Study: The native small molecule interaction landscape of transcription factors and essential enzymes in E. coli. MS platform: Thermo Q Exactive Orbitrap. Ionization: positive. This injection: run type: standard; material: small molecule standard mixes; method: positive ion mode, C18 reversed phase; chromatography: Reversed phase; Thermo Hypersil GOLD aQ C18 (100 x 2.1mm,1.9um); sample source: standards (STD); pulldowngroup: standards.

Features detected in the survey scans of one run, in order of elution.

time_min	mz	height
6.49	389.181	1.6e5
6.49	327.182	1.5e5
6.49	379.154	1.4e5
6.49	347.189	8.8e4
6.49	445.278	8.5e4
6.49	567.554	8.1e4
6.49	391.182	7.6e4
6.49	310.169	6.9e4
6.49	457.097	6.7e4
6.49	338.190	6.2e4
6.49	293.247	6.1e4
6.49	475.108	5.2e4
6.49	357.173	5.1e4
6.49	425.324	4.7e4
6.49	193.083	4.3e4
6.49	354.052	4.2e4
6.49	186.149	4.1e4
6.49	253.180	4.1e4
6.49	383.315	3.9e4
6.49	465.079	3.9e4
6.49	225.221	3.7e4
6.49	193.159	3.5e4
6.51	306.277	2.7e5
6.51	242.284	5.7e4
6.51	455.336	5.7e4
6.51	226.180	4.0e4
6.51	269.138	3.8e4
6.52	517.308	3.5e5
6.52	407.313	1.1e5
6.52	441.339	5.0e4
6.52	205.970	4.9e4
6.54	395.388	2.0e5
6.54	447.381	9.1e4
6.54	328.292	7.8e4
6.54	417.371	5.0e4
6.56	477.392	2.0e5
6.56	562.165	1.8e5
6.56	357.318	1.6e5
6.56	440.323	9.5e4
6.56	424.331	5.5e4
6.57	337.182	2.7e5
6.57	355.192	7.7e4
6.57	369.208	6.6e4
6.59	363.308	2.0e5
6.59	483.440	8.7e4
6.59	426.307	7.4e4
6.59	465.342	7.2e4
6.59	396.334	6.5e4
6.59	293.283	6.0e4
6.59	369.336	5.5e4
6.59	396.392	5.4e4
6.59	323.294	4.2e4
6.61	402.338	3.5e5
6.61	385.312	2.3e5
6.61	669.475	2.2e5
6.61	457.244	2.0e5
6.61	249.257	2.0e5
6.61	717.599	1.6e5
6.61	425.305	1.5e5
6.61	463.235	1.2e5
6.61	414.347	1.1e5
6.61	559.165	9.7e4
6.61	486.264	9.5e4
6.61	711.647	9.0e4
6.61	443.354	8.2e4
6.61	726.660	8.0e4
6.61	423.297	6.7e4
6.61	452.329	6.0e4
6.61	491.248	5.9e4
6.61	397.271	5.9e4
6.61	438.312	5.7e4
6.61	435.325	5.4e4
6.61	419.388	5.2e4
6.61	395.278	5.1e4
6.61	433.316	5.0e4
6.61	480.212	4.4e4
6.61	371.227	4.3e4
6.61	233.154	4.2e4
6.61	337.309	4.0e4
6.62	712.644	3.6e5
6.62	406.297	1.6e5
6.62	771.543	1.6e5
6.62	674.287	1.5e5
6.62	421.309	1.4e5
6.62	458.245	1.2e5
6.62	472.248	1.2e5
6.62	443.267	1.1e5
6.62	379.282	1.1e5
6.62	481.222	1.1e5
6.62	451.302	1.0e5
6.62	739.606	9.9e4
6.62	740.675	9.2e4
6.62	298.310	9.0e4
6.62	465.430	8.6e4
6.62	416.353	8.3e4
6.62	422.312	6.7e4
6.62	327.308	6.7e4
6.62	408.232	6.1e4
6.62	428.393	6.0e4
6.62	256.300	5.1e4
6.62	207.174	4.4e4
6.62	223.133	4.3e4
6.62	509.456	4.2e4
6.62	513.234	4.1e4
6.64	535.434	4.7e4
6.64	321.279	4.6e4
6.64	323.220	4.6e4
6.64	255.159	4.5e4
6.66	708.419	1.8e5
6.66	418.174	1.0e5
6.66	467.354	7.9e4
6.66	549.449	5.7e4
6.66	423.130	5.0e4
6.66	389.268	4.1e4
6.67	399.327	2.1e5
6.67	409.311	1.5e5
6.67	433.403	5.7e4
6.67	235.133	4.3e4
6.69	803.543	3.6e5
6.69	163.039	3.3e5
6.69	422.326	2.0e5
6.69	181.049	2.0e5
6.69	423.327	1.9e5
6.69	150.026	1.9e5
6.69	456.346	1.7e5
6.69	429.239	1.6e5
6.69	261.148	1.4e5
6.69	387.328	7.0e4
6.69	397.292	6.7e4
6.71	395.332	2.1e5
6.71	518.233	2.1e5
6.71	437.312	2.0e5
6.71	532.212	1.7e5
6.71	464.373	1.2e5
6.71	276.268	1.1e5
6.71	679.439	8.0e4
6.71	674.484	6.3e4
6.71	363.324	6.2e4
6.71	463.415	5.0e4
6.71	481.817	4.9e4
6.71	357.208	4.7e4
6.71	193.083	4.5e4
6.71	309.278	4.2e4
6.71	155.107	4.1e4
6.72	451.327	2.0e5
6.72	421.329	1.2e5
6.72	636.460	1.2e5
6.72	167.070	4.7e4
6.74	393.298	3.7e5
6.74	259.190	1.4e5
6.74	445.120	1.2e5
6.74	409.292	5.8e4
6.76	549.238	2.3e5
6.76	356.069	6.2e4
6.76	295.263	4.3e4
6.77	407.313	5.9e4
6.77	213.146	4.1e4
6.77	321.316	4.1e4
6.79	455.355	9.5e4
6.79	431.337	7.5e4
6.79	523.471	6.8e4
6.79	483.368	5.6e4
6.79	411.307	4.1e4
6.79	197.117	3.7e4
6.81	688.498	1.8e5
6.81	481.284	1.8e5
6.81	693.455	1.7e5
6.81	403.240	1.7e5
6.81	476.329	9.3e4
6.81	511.295	8.5e4
6.81	221.154	4.2e4
6.81	304.261	3.7e4
6.82	339.326	4.8e4
6.82	282.221	3.5e4
6.84	430.914	1.5e5
6.84	367.339	7.0e4
6.84	505.423	5.9e4
6.84	496.340	5.6e4
6.84	535.473	4.2e4
6.84	365.268	3.6e4
6.86	457.370	5.5e4
6.86	221.190	3.9e4
6.87	425.410	6.2e4
6.87	575.465	4.0e4
6.89	413.344	3.3e5
6.89	351.306	2.4e5
6.89	417.322	1.3e5
6.89	362.926	1.3e5
6.89	158.964	9.5e4
6.89	193.131	6.0e4
6.89	346.348	4.9e4
6.89	667.661	4.9e4
6.91	432.332	2.6e5
6.91	437.288	1.8e5
6.91	435.345	1.2e5
6.91	374.362	8.8e4
6.91	505.461	4.7e4
6.91	449.361	3.9e4
6.93	354.326	7.4e4
6.93	309.241	4.0e4
